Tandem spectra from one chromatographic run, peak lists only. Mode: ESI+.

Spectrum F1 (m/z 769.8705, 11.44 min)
No.;Mass;RelativeIntensity
1;117.095;27
2;226.952;19
3;375.229;14
4;395.257;15
5;405.242;14
6;409.264;21
7;417.264;25
8;419.257;15
9;424.265;14
10;446.292;16
11;446.786;21
12;467.307;22
13;475.302;30
14;496.324;27
15;562.874;17
16;649.423;14
17;679.449;19
18;706.160;50
19;706.483;42
20;706.817;50
21;707.484;14
22;711.214;15
23;720.830;78
24;721.163;100
25;721.498;58
26;721.824;32
27;722.161;15
28;724.487;15
29;750.512;34
30;753.490;25
31;766.856;22
32;767.504;19

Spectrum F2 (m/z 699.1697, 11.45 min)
No.;Mass;RelativeIntensity
1;117.095;29
2;157.108;29
3;175.133;27
4;233.178;19
5;313.200;35
6;351.223;27
7;371.245;25
8;379.239;23
9;380.246;60
10;380.748;20
11;389.251;54
12;409.269;93
13;409.771;36
14;438.287;100
15;438.792;33
16;447.294;62
17;467.306;89
18;467.810;62
19;468.312;19
20;495.319;18
21;496.332;81
22;496.828;28
23;505.336;31
24;506.335;19
25;525.351;52
26;525.851;40
27;554.372;44
28;554.872;30
29;583.391;26
30;621.418;21
31;679.455;21
32;696.459;21
33;696.714;41
34;696.965;52
35;697.213;25
36;697.461;19

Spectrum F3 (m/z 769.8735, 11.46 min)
No.;Mass;RelativeIntensity
1;99.084;25
2;117.093;20
3;157.106;26
4;175.136;21
5;389.248;20
6;409.272;47
7;417.269;29
8;424.273;23
9;447.288;22
10;460.304;29
11;467.803;21
12;475.308;41
13;496.333;15
14;504.319;19
15;505.332;33
16;511.328;15
17;562.881;17
18;569.875;16
19;621.448;15
20;679.454;17
21;706.150;43
22;706.483;62
23;706.816;23
24;707.152;22
25;720.823;51
26;721.158;100
27;721.491;86
28;721.830;21
29;737.497;19
30;750.524;15
31;766.183;20
32;767.528;17

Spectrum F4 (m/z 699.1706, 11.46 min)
No.;Mass;RelativeIntensity
1;117.095;27
2;175.137;26
3;233.178;20
4;313.202;23
5;331.210;13
6;351.229;22
7;371.241;17
8;380.248;44
9;380.749;20
10;389.251;41
11;409.266;61
12;409.771;24
13;429.281;13
14;438.288;100
15;438.786;36
16;447.292;49
17;467.310;73
18;467.811;36
19;468.317;14
20;496.328;57
21;496.830;26
22;503.324;13
23;505.334;28
24;525.350;55
25;525.854;19
26;554.372;30
27;554.873;18
28;563.375;15
29;583.392;27
30;583.896;15
31;621.413;16
32;679.455;19
33;680.969;13
34;696.215;13
35;696.462;19
36;696.714;27

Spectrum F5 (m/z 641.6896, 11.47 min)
No.;Mass;RelativeIntensity
1;170.032;100
2;562.878;71
3;638.417;75
4;639.419;94

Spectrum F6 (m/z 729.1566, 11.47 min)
No.;Mass;RelativeIntensity
1;706.149;92
2;706.485;100
3;706.818;72
4;707.151;27
5;707.487;15
6;707.818;4
7;711.214;4
8;711.473;4
9;711.726;2
10;725.494;3
11;725.831;2
12;726.150;3
13;726.486;4
14;726.822;2

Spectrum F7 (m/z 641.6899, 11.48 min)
No.;Mass;RelativeIntensity
1;117.093;49
2;133.087;59
3;410.258;55
4;425.275;52
5;453.294;55
6;482.327;53
7;525.355;83
8;540.359;51
9;547.352;62
10;582.889;54
11;584.378;53
12;638.410;52
13;638.670;49
14;638.782;78
15;639.419;100

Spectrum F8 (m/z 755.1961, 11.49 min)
No.;Mass;RelativeIntensity
1;117.095;18
2;380.249;11
3;438.284;9
4;453.292;11
5;467.309;18
6;467.809;10
7;496.332;8
8;511.331;12
9;518.343;8
10;612.396;9
11;706.151;76
12;706.482;100
13;706.814;77
14;707.147;43
15;707.831;11
16;711.224;13
17;720.817;15
18;735.497;37
19;735.842;36
20;736.171;20
21;736.513;25
22;739.488;11
23;739.992;13
24;751.512;20
25;751.762;9
26;752.187;15
27;752.517;14
28;752.850;16

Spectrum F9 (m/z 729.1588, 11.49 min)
No.;Mass;RelativeIntensity
1;706.150;84
2;706.484;100
3;706.818;61
4;707.153;28
5;707.485;14
6;707.819;3
7;711.227;3
8;711.479;3
9;725.493;5
10;725.834;3
11;726.152;4

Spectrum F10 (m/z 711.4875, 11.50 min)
No.;Mass;RelativeIntensity
1;117.095;7
2;157.107;5
3;313.195;4
4;351.234;4
5;380.247;5
6;389.251;7
7;402.260;8
8;402.763;5
9;409.267;13
10;431.284;5
11;433.282;4
12;438.289;7
13;438.784;5
14;447.287;6
15;460.305;9
16;460.806;4
17;467.304;4
18;489.313;10
19;496.328;9
20;518.345;5
21;525.353;7
22;525.853;5
23;686.804;11
24;687.141;11
25;691.971;5
26;692.219;7
27;692.474;8
28;692.726;4
29;706.816;7
30;707.148;13
31;707.488;49
32;707.690;5
33;707.822;100
34;708.160;38
35;708.492;16
36;709.987;4

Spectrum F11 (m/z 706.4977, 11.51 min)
No.;Mass;RelativeIntensity
1;117.094;46
2;380.247;54
3;389.250;67
4;409.268;83
5;438.288;100
6;438.789;42
7;447.293;78
8;467.310;81
9;467.809;42
10;496.330;56
11;496.833;52
12;505.334;63
13;525.350;57
14;554.371;40
15;563.377;61
16;621.414;65
17;679.459;88

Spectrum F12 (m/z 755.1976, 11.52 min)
No.;Mass;RelativeIntensity
1;99.083;16
2;157.126;16
3;216.923;14
4;389.252;13
5;395.253;17
6;409.275;18
7;424.274;16
8;424.772;17
9;438.289;22
10;447.292;12
11;482.314;22
12;511.338;14
13;525.350;14
14;540.345;15
15;554.360;14
16;679.454;16
17;706.147;82
18;706.484;100
19;706.817;68
20;707.157;56
21;707.483;28
22;709.468;18
23;711.227;13
24;735.490;17
25;735.830;22
26;737.498;22
27;752.195;18
28;752.525;13
29;752.845;14

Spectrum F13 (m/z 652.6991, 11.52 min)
No.;Mass;RelativeIntensity
1;175.136;66
2;411.252;54
3;496.333;63
4;498.314;71
5;518.326;59
6;649.416;100
7;650.407;92

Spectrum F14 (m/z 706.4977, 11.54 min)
No.;Mass;RelativeIntensity
1;380.248;52
2;389.250;57
3;409.268;59
4;438.288;100
5;447.293;68
6;467.309;80
7;496.330;78
8;496.831;47
9;505.335;55
10;525.353;56
11;554.370;45
12;563.375;50
13;621.417;59
14;679.460;75

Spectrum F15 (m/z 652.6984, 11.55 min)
No.;Mass;RelativeIntensity
1;90.980;58
2;226.956;63
3;440.273;54
4;649.195;48
5;649.416;87
6;650.413;100

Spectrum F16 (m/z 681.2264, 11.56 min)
No.;Mass;RelativeIntensity
1;117.093;2
2;380.245;6
3;438.291;3
4;438.785;3
5;467.820;3
6;641.427;2
7;653.011;2
8;663.698;2
9;663.940;3
10;666.938;2
11;677.466;2
12;677.715;6
13;677.955;49
14;678.203;100
15;678.345;2
16;678.451;72
17;678.568;4
18;678.702;50
19;678.955;20
20;679.202;12
21;679.461;13

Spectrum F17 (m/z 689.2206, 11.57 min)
No.;Mass;RelativeIntensity
1;87.046;8
2;99.083;7
3;108.089;5
4;117.095;9
5;157.125;7
6;175.136;7
7;177.119;5
8;226.953;5
9;349.261;5
10;447.299;8
11;669.957;7
12;670.193;7
13;670.703;5
14;679.447;5
15;685.450;5
16;685.712;6
17;685.955;11
18;686.803;100
19;687.136;79
20;687.474;56

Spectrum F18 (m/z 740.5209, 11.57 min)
No.;Mass;RelativeIntensity
1;86.103;8
2;117.092;11
3;132.106;25
4;157.105;8
5;157.122;9
6;351.227;9
7;380.251;8
8;389.248;11
9;408.264;7
10;409.265;8
11;431.288;10
12;438.287;21
13;447.292;10
14;460.302;13
15;460.806;7
16;467.313;13
17;549.366;7
18;554.369;8
19;621.419;8
20;679.476;11
21;699.951;7
22;720.821;100
23;721.161;96
24;721.490;65
25;721.829;31
26;721.975;9
27;722.159;16
28;722.477;7
29;736.982;8
30;737.501;16
31;738.505;10

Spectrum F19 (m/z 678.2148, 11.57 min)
No.;Mass;RelativeIntensity
1;164.054;15
2;373.243;14
3;402.275;16
4;403.252;17
5;417.265;17
6;461.291;16
7;467.311;17
8;482.317;14
9;525.351;18
10;663.950;15
11;674.442;27
12;674.701;100
13;674.950;95
14;675.205;41
15;675.455;26
16;675.715;15
17;676.137;14
18;676.465;17

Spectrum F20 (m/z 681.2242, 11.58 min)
No.;Mass;RelativeIntensity
1;496.327;2
2;496.833;2
3;641.430;3
4;663.689;3
5;666.944;6
6;667.198;3
7;667.439;3
8;677.447;3
9;677.711;5
10;677.954;54
11;678.202;100
12;678.454;84
13;678.703;45
14;678.798;2
15;678.844;4
16;678.956;25
17;679.028;2
18;679.198;12
19;679.452;9

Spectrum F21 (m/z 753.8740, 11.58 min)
No.;Mass;RelativeIntensity
1;157.127;20
2;313.200;14
3;395.260;15
4;409.276;15
5;419.261;17
6;424.277;23
7;431.277;12
8;438.291;22
9;453.302;13
10;467.305;17
11;467.814;18
12;482.310;21
13;482.818;14
14;505.329;15
15;511.332;25
16;511.840;13
17;525.354;25
18;554.380;13
19;706.147;99
20;706.486;100
21;706.817;54
22;707.145;31
23;707.494;13
24;737.495;16
25;750.511;30
26;750.751;43
27;750.849;14
28;751.000;33
29;751.508;25

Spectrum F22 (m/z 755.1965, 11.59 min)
No.;Mass;RelativeIntensity
1;117.095;34
2;389.254;20
3;395.256;27
4;419.264;20
5;424.273;40
6;438.288;27
7;447.290;27
8;453.297;48
9;467.307;26
10;482.322;25
11;482.817;20
12;496.330;19
13;511.334;30
14;511.834;19
15;540.352;30
16;563.372;20
17;679.454;19
18;706.146;67
19;706.486;100
20;706.818;90
21;707.153;31
22;737.499;23

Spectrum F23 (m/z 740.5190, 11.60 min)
No.;Mass;RelativeIntensity
1;86.103;17
2;132.106;15
3;175.134;13
4;208.142;18
5;351.231;19
6;380.248;15
7;409.263;24
8;431.283;22
9;438.291;27
10;447.299;18
11;460.298;23
12;466.290;13
13;467.309;24
14;489.319;13
15;496.330;16
16;505.332;28
17;518.335;13
18;553.366;13
19;563.374;19
20;665.439;16
21;679.465;29
22;688.954;14
23;706.489;15
24;720.825;96
25;721.158;100
26;721.491;74
27;721.819;15
28;722.157;13
29;724.742;14
30;736.731;18
31;736.996;48
32;737.241;39
33;737.499;22
34;738.504;14
35;738.762;16

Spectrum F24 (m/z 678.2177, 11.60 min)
No.;Mass;RelativeIntensity
1;157.120;29
2;367.226;32
3;381.240;44
4;403.760;33
5;439.287;59
6;467.310;30
7;468.305;36
8;485.309;31
9;562.377;33
10;584.380;30
11;667.211;35
12;667.426;29
13;674.699;100
14;674.955;85
15;675.195;59

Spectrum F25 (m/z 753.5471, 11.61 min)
No.;Mass;RelativeIntensity
1;99.084;18
2;389.252;18
3;395.249;22
4;409.266;41
5;424.274;34
6;438.287;20
7;447.294;25
8;453.292;38
9;467.308;18
10;496.330;22
11;511.328;21
12;511.837;22
13;525.854;19
14;621.424;20
15;679.456;23
16;706.152;68
17;706.487;100
18;706.819;64
19;707.149;30
20;707.475;23
21;737.501;30
22;750.175;20
23;750.503;38
24;750.760;22
25;750.844;25
26;751.003;28
27;751.498;35

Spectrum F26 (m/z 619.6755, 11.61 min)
No.;Mass;RelativeIntensity
1;216.926;62
2;432.264;38
3;496.330;48
4;617.417;100

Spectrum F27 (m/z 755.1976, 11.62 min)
No.;Mass;RelativeIntensity
1;361.222;26
2;380.251;28
3;409.269;40
4;424.273;39
5;424.773;26
6;438.289;41
7;453.295;61
8;467.311;31
9;482.315;46
10;482.818;30
11;511.338;36
12;540.360;29
13;706.149;51
14;706.486;100
15;706.818;84
16;707.160;33
17;737.500;33

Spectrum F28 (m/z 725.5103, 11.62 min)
No.;Mass;RelativeIntensity
1;117.094;4
2;186.127;3
3;226.952;2
4;233.178;2
5;380.256;3
6;409.265;2
7;438.293;3
8;438.792;2
9;447.290;2
10;467.310;3
11;525.851;3
12;705.962;2
13;706.039;3
14;706.150;100
15;706.254;3
16;706.486;95
17;706.820;63
18;707.155;30
19;707.485;7
20;711.226;3
21;711.470;2
22;721.494;7
23;721.832;22
24;721.974;4
25;722.164;14
26;722.228;10
27;722.487;13
28;722.731;4
29;722.835;3
30;722.968;2

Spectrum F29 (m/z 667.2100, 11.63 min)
No.;Mass;RelativeIntensity
1;117.093;25
2;158.965;27
3;226.955;42
4;233.174;25
5;409.263;31
6;410.270;23
7;496.334;26
8;504.325;23
9;525.351;36
10;562.375;22
11;609.376;24
12;652.436;28
13;652.930;27
14;653.181;34
15;663.698;100
16;663.946;93
17;664.189;65
18;664.440;32
19;665.441;27

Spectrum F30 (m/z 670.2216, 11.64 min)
No.;Mass;RelativeIntensity
1;226.948;3
2;656.184;2
3;666.706;5
4;666.945;66
5;667.092;3
6;667.195;100
7;667.349;4
8;667.446;82
9;667.564;2
10;667.618;4
11;667.698;43
12;667.784;3
13;667.830;5
14;667.947;21
15;668.092;2
16;668.200;13
17;668.456;5
18;668.705;2

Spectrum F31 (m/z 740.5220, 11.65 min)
No.;Mass;RelativeIntensity
1;117.094;50
2;132.104;35
3;175.136;42
4;373.241;56
5;380.246;52
6;389.252;45
7;409.269;72
8;431.284;44
9;433.279;39
10;438.791;42
11;447.296;44
12;460.305;72
13;460.805;38
14;467.311;47
15;489.323;47
16;489.827;35
17;496.330;62
18;496.832;34
19;518.342;65
20;518.845;39
21;576.383;44
22;607.401;35
23;621.416;45
24;663.443;35
25;679.456;68
26;720.827;48
27;721.163;58
28;721.500;61
29;736.494;34
30;736.746;80
31;736.988;94
32;737.243;91
33;737.498;100
34;738.515;58

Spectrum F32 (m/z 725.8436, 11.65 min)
No.;Mass;RelativeIntensity
1;117.092;4
2;226.956;4
3;351.226;3
4;380.254;5
5;409.775;4
6;438.290;4
7;438.792;5
8;447.292;4
9;505.332;3
10;679.452;4
11;706.147;78
12;706.285;3
13;706.485;100
14;706.743;6
15;706.819;62
16;707.155;21
17;707.486;9
18;707.820;4
19;711.219;6
20;711.478;5
21;722.156;5
22;722.235;5
23;722.487;8
24;722.736;7
25;722.984;4

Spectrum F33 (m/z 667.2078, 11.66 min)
No.;Mass;RelativeIntensity
1;226.954;100
2;359.226;45
3;475.320;35
4;663.444;42
5;663.691;97
6;663.792;39
7;663.935;67
8;664.189;62
9;664.409;34
10;664.444;54
11;665.444;31

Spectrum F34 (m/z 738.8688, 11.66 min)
No.;Mass;RelativeIntensity
1;117.095;18
2;175.133;17
3;380.240;18
4;389.253;18
5;409.267;18
6;409.769;17
7;431.282;27
8;433.274;16
9;438.293;29
10;447.295;18
11;460.297;18
12;467.310;39
13;496.334;33
14;518.345;35
15;525.346;21
16;547.369;17
17;576.388;20
18;607.400;17
19;621.420;18
20;679.460;25
21;723.492;21
22;735.497;29
23;735.744;16
24;735.835;26
25;736.001;25
26;736.164;24
27;736.491;77
28;736.740;100
29;736.991;87
30;737.244;69

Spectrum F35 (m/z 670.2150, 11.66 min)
No.;Mass;RelativeIntensity
1;226.956;3
2;666.698;4
3;666.945;61
4;667.057;3
5;667.196;100
6;667.447;73
7;667.577;2
8;667.694;39
9;667.792;3
10;667.948;21
11;668.193;6
12;668.446;3

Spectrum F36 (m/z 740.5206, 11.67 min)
No.;Mass;RelativeIntensity
1;402.259;52
2;409.266;51
3;431.283;62
4;433.278;28
5;438.295;48
6;447.291;37
7;460.298;44
8;467.310;34
9;489.323;45
10;491.315;29
11;496.331;35
12;518.342;29
13;518.846;40
14;525.357;45
15;621.414;37
16;665.448;33
17;679.455;41
18;723.491;35
19;736.742;35
20;736.989;93
21;737.242;100
22;737.497;97
23;737.740;28

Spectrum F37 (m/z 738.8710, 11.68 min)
No.;Mass;RelativeIntensity
1;157.124;12
2;373.239;11
3;380.246;13
4;389.250;14
5;402.260;13
6;409.269;19
7;431.282;17
8;433.278;12
9;438.287;23
10;447.292;17
11;460.297;15
12;467.308;14
13;489.318;12
14;496.332;22
15;547.355;13
16;554.376;12
17;583.396;16
18;724.489;12
19;735.503;16
20;735.754;18
21;736.492;74
22;736.741;86
23;736.992;100
24;737.243;47

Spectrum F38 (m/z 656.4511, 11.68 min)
No.;Mass;RelativeIntensity
1;117.098;24
2;226.955;45
3;613.405;21
4;627.922;20
5;652.684;53
6;652.942;100
7;653.181;58
8;653.441;59
9;653.695;25
10;653.966;18

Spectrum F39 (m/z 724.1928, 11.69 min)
No.;Mass;RelativeIntensity
1;117.095;14
2;157.107;12
3;175.136;13
4;351.230;15
5;389.254;16
6;409.267;24
7;438.291;17
8;447.295;21
9;467.309;19
10;467.806;13
11;496.328;20
12;525.358;15
13;563.381;13
14;583.389;11
15;621.414;15
16;679.462;19
17;680.456;11
18;706.151;90
19;706.486;73
20;706.820;34
21;720.821;70
22;721.159;100
23;721.495;77
24;721.828;45
25;721.980;24
26;722.228;28
27;722.477;31

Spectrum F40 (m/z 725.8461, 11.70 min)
No.;Mass;RelativeIntensity
1;157.107;20
2;175.137;13
3;186.126;15
4;380.248;16
5;389.252;25
6;409.268;19
7;438.289;44
8;438.793;16
9;447.291;23
10;467.309;36
11;467.814;20
12;496.330;27
13;496.830;21
14;505.332;16
15;525.351;32
16;554.377;15
17;563.375;22
18;583.396;16
19;612.413;12
20;621.413;15
21;679.460;27
22;706.150;77
23;706.486;100
24;706.817;64
25;707.157;26
26;722.484;16

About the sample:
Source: Mus musculus
MS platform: impact
Study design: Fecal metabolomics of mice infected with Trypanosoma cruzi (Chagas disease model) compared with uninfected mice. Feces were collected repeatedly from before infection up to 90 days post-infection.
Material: feces
Latitude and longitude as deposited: 32.84 N, 117.26 W
Time: day 17 post-infection
Infection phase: post
Treatment: uninfected control
Health: healthy
Extract: 50% methanol
Method: LC-MS C18 positive ESI, maXis Impact
